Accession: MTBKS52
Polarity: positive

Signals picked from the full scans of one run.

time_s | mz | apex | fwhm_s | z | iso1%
1011 | 654.639 | 2.8e1 | 4 | - | -
1011 | 702.707 | 2.0e1 | 12 | - | -
1011 | 637.624 | 1.6e1 | 3 | - | -
1011 | 145.986 | 8.1e0 | 5 | - | -
1011 | 646.622 | 3.3e1 | 5 | - | -
1011 | 273.176 | 3.1e1 | 13 | - | -
1011 | 556.585 | 1.6e1 | 5 | - | -
1012 | 590.569 | 3.7e1 | 10 | - | -
1012 | 103.962 | 2.2e1 | 7 | - | -
1012 | 764.751 | 8.1e0 | 3 | - | -
1012 | 467.422 | 6.1e0 | 4 | - | -
1012 | 657.612 | 2.1e1 | 6 | - | -
1012 | 112.117 | 6.1e0 | 4 | - | -
1013 | 690.681 | 2.6e1 | 6 | - | -
1013 | 536.511 | 2.5e1 | 10 | - | -
1013 | 643.595 | 1.7e1 | 6 | - | -
1013 | 561.515 | 1.6e1 | 4 | - | -
1013 | 265.975 | 1.3e1 | 6 | - | -
1013 | 689.625 | 9.8e0 | 4 | - | -
1013 | 808.785 | 5.1e0 | 5 | - | -
1013 | 578.564 | 3.5e1 | 11 | - | -
1013 | 437.358 | 1.0e1 | 3 | - | -
1014 | 604.576 | 3.7e1 | 8 | - | -
1014 | 659.610 | 2.8e1 | 4 | - | -
1014 | 539.547 | 1.5e1 | 6 | - | -
1014 | 517.430 | 1.4e1 | 4 | - | -
1014 | 533.480 | 1.3e1 | 4 | - | -
1014 | 576.558 | 3.0e1 | 4 | - | -
1014 | 645.602 | 2.4e1 | 3 | - | -
1014 | 603.569 | 2.2e1 | 9 | - | -
1014 | 567.561 | 2.2e1 | 6 | - | -
1014 | 102.093 | 1.4e1 | 5 | - | -
1014 | 259.161 | 1.3e1 | 8 | - | -
1014 | 315.192 | 7.1e0 | 4 | - | -
1015 | 609.609 | 3.1e1 | 16 | - | -
1015 | 650.661 | 3.0e1 | 5 | - | -
1015 | 655.603 | 1.2e1 | 4 | - | -
1015 | 606.604 | 3.8e1 | 8 | - | -
1015 | 610.631 | 3.1e1 | 5 | - | -
1015 | 582.605 | 2.8e1 | 3 | - | -
1015 | 624.657 | 2.8e1 | 5 | - | -
1015 | 601.556 | 2.0e1 | 5 | - | -
1015 | 638.690 | 1.3e1 | 4 | - | -
1015 | 158.969 | 1.1e1 | 4 | - | -
1016 | 595.594 | 3.1e1 | 11 | - | -
1016 | 593.572 | 2.7e1 | 3 | - | -
1016 | 511.516 | 1.2e1 | 6 | - | -
1016 | 331.215 | 9.1e0 | 5 | - | -
1016 | 619.593 | 2.8e1 | 3 | - | -
1016 | 617.572 | 2.4e1 | 5 | - | -
1016 | 170.101 | 1.4e1 | 6 | - | -
1016 | 559.503 | 1.4e1 | 7 | - | -
1016 | 506.458 | 1.3e1 | 4 | - | -
1017 | 650.650 | 3.0e1 | 4 | - | -
1017 | 526.525 | 1.9e1 | 5 | - | -
1017 | 703.580 | 1.2e1 | 4 | - | -
1018 | 519.489 | 1.1e1 | 4 | - | -
1018 | 698.679 | 1.8e1 | 3 | - | -
1019 | 146.987 | 2.6e1 | 7 | - | -
1019 | 574.541 | 2.3e1 | 5 | - | -
1019 | 399.326 | 1.3e1 | 6 | - | -
1019 | 193.164 | 3.9e1 | 4 | - | -
1019 | 303.315 | 3.0e1 | 3 | - | -
1019 | 487.371 | 1.8e1 | 4 | - | -
1019 | 221.181 | 1.7e1 | 3 | - | -
1019 | 173.135 | 1.7e1 | 3 | - | -
1019 | 338.531 | 1.1e1 | 3 | - | -
1020 | 649.651 | 2.2e1 | 5 | - | -
1020 | 713.679 | 1.3e1 | 2 | - | -
1020 | 493.437 | 6.7e0 | 4 | - | -
1021 | 659.636 | 2.0e1 | 4 | - | -
1021 | 646.638 | 3.1e1 | 5 | - | -
1021 | 628.583 | 2.0e1 | 6 | - | -
1021 | 716.544 | 5.1e0 | 5 | - | -
1022 | 658.626 | 2.8e1 | 5 | - | -
1022 | 596.614 | 2.8e1 | 3 | - | -
1022 | 215.134 | 1.4e1 | 5 | - | -
1022 | 568.586 | 3.8e1 | 5 | - | -
1022 | 678.683 | 3.1e1 | 4 | - | -
1022 | 657.617 | 2.3e1 | 3 | - | -
1022 | 601.548 | 2.2e1 | 5 | - | -
1022 | 699.595 | 1.2e1 | 5 | - | -
1022 | 136.024 | 1.1e1 | 6 | - | -
1022 | 105.956 | 1.1e1 | 10 | - | -
1022 | 513.528 | 1.0e1 | 8 | - | -
1023 | 537.529 | 1.6e1 | 3 | - | -
1023 | 613.549 | 1.3e1 | 5 | - | -
1023 | 226.959 | 1.3e1 | 3 | - | -
1023 | 102.073 | 9.1e0 | 5 | - | -
1023 | 665.669 | 3.0e1 | 6 | - | -
1023 | 637.649 | 2.7e1 | 4 | - | -
1023 | 560.521 | 2.0e1 | 7 | - | -
1023 | 533.495 | 1.7e1 | 5 | - | -
1023 | 496.489 | 1.7e1 | 7 | - | -
1023 | 111.018 | 1.5e1 | 3 | - | -
1023 | 532.490 | 1.2e1 | 4 | - | -
1023 | 727.647 | 9.1e0 | 4 | - | -
1024 | 593.583 | 3.1e1 | 6 | - | -
1024 | 574.538 | 2.6e1 | 5 | - | -
1024 | 540.549 | 2.4e1 | 8 | - | -
1024 | 643.574 | 2.1e1 | 8 | - | -
1024 | 720.731 | 1.7e1 | 4 | - | -
1024 | 740.697 | 1.3e1 | 7 | - | -
1024 | 630.602 | 3.3e1 | 8 | - | -
1024 | 591.570 | 3.1e1 | 6 | - | -
1024 | 575.539 | 2.4e1 | 6 | - | -
1024 | 645.605 | 2.3e1 | 8 | - | -
1024 | 573.524 | 2.1e1 | 3 | - | -
1024 | 569.594 | 2.0e1 | 5 | - | -
1024 | 571.514 | 1.8e1 | 4 | - | -
1024 | 736.682 | 1.6e1 | 3 | - | -
1024 | 774.790 | 9.1e0 | 4 | - | -
1024 | 479.450 | 6.8e0 | 4 | - | -
1025 | 182.194 | 3.8e1 | 27 | - | -
1025 | 554.570 | 3.6e1 | 11 | - | -
1025 | 534.511 | 2.4e1 | 5 | - | -
1025 | 553.545 | 2.3e1 | 5 | - | -
1025 | 526.552 | 2.1e1 | 4 | - | -
1025 | 129.990 | 2.0e1 | 8 | - | -
1025 | 103.957 | 1.9e1 | 14 | - | -
1025 | 111.020 | 1.8e1 | 4 | - | -
1025 | 158.969 | 1.5e1 | 5 | - | -
1025 | 600.538 | 1.5e1 | 6 | - | -
1025 | 301.150 | 1.1e1 | 3 | - | -
1025 | 664.678 | 3.7e1 | 5 | - | -
1025 | 226.963 | 2.2e1 | 6 | - | -
1025 | 500.525 | 1.2e1 | 3 | - | -
1026 | 522.512 | 3.0e1 | 7 | - | -
1026 | 584.518 | 2.0e1 | 6 | - | -
1026 | 443.331 | 1.9e1 | 4 | - | -
1026 | 112.084 | 1.1e1 | 4 | - | -
1026 | 595.605 | 3.4e1 | 7 | - | -
1026 | 605.582 | 3.3e1 | 6 | - | -
1026 | 487.371 | 2.9e1 | 6 | - | -
1026 | 697.647 | 1.8e1 | 5 | - | -
1026 | 599.534 | 1.7e1 | 4 | - | -
1026 | 756.717 | 1.1e1 | 4 | - | -
1026 | 170.096 | 1.0e1 | 6 | - | -
1027 | 747.541 | 3.3e1 | 4 | - | -
1027 | 600.556 | 3.0e1 | 3 | - | -
1027 | 589.561 | 2.8e1 | 3 | - | -
1027 | 391.298 | 2.7e1 | 11 | - | -
1027 | 675.660 | 2.5e1 | 7 | - | -
1027 | 355.285 | 2.3e1 | 3 | - | -
1027 | 757.677 | 8.1e0 | 5 | - | -
1027 | 590.572 | 3.8e1 | 5 | - | -
1027 | 538.542 | 3.0e1 | 10 | - | -
1027 | 736.547 | 1.4e1 | 4 | - | -
1027 | 497.486 | 1.3e1 | 3 | - | -
1028 | 698.648 | 1.6e1 | 6 | - | -
1028 | 561.526 | 2.5e1 | 8 | - | -
1028 | 531.479 | 1.3e1 | 4 | - | -
1028 | 489.417 | 7.1e0 | 3 | - | -
1029 | 568.571 | 3.8e1 | 6 | - | -
1029 | 565.551 | 3.2e1 | 10 | - | -
1029 | 649.633 | 3.1e1 | 8 | - | -
1029 | 657.607 | 2.7e1 | 4 | - | -
1029 | 535.500 | 2.5e1 | 4 | - | -
1029 | 684.211 | 2.5e1 | 5 | - | -
1029 | 537.520 | 2.4e1 | 4 | - | -
1029 | 658.637 | 2.4e1 | 8 | - | -
1029 | 597.612 | 2.0e1 | 5 | - | -
1029 | 615.575 | 2.2e1 | 7 | - | -
1029 | 523.519 | 2.0e1 | 4 | - | -
1029 | 215.130 | 1.6e1 | 4 | - | -
1029 | 540.437 | 9.1e0 | 4 | - | -
1030 | 579.563 | 3.7e1 | 10 | - | -
1030 | 581.602 | 3.1e1 | 5 | - | -
1030 | 685.223 | 2.7e1 | 4 | - | -
1030 | 724.696 | 1.9e1 | 5 | - | -
1030 | 419.322 | 3.4e1 | 6 | - | -
1030 | 441.309 | 2.8e1 | 7 | - | -
1030 | 519.466 | 1.5e1 | 4 | - | -
1030 | 170.102 | 1.4e1 | 4 | - | -
1030 | 545.471 | 1.4e1 | 6 | - | -
1030 | 743.728 | 9.4e0 | 8 | - | -
1031 | 510.507 | 2.3e1 | 5 | - | -
1031 | 413.274 | 3.3e1 | 5 | - | -
1031 | 487.378 | 3.0e1 | 3 | - | -
1031 | 443.343 | 2.9e1 | 9 | - | -
1031 | 588.564 | 2.8e1 | 3 | - | -
1031 | 587.534 | 2.5e1 | 9 | - | -
1031 | 708.716 | 2.3e1 | 2 | - | -
1031 | 572.523 | 2.1e1 | 3 | - | -
1031 | 533.498 | 2.1e1 | 7 | - | -
1031 | 526.538 | 2.0e1 | 5 | - | -
1031 | 537.509 | 1.9e1 | 2 | - | -
1031 | 408.376 | 1.4e1 | 6 | - | -
1031 | 149.027 | 1.2e1 | 8 | - | -
1032 | 677.645 | 2.5e1 | 6 | - | -
1032 | 726.684 | 1.5e1 | 5 | - | -
1032 | 149.934 | 1.2e1 | 6 | - | -
1033 | 611.630 | 2.8e1 | 3 | - | -
1033 | 588.550 | 3.3e1 | 4 | - | -
1033 | 586.535 | 2.2e1 | 10 | - | -
1033 | 265.965 | 2.1e1 | 6 | - | -
1034 | 609.609 | 3.3e1 | 7 | - | -
1034 | 520.491 | 2.0e1 | 4 | - | -
1034 | 521.489 | 1.9e1 | 5 | - | -
1034 | 509.493 | 1.3e1 | 5 | - | -
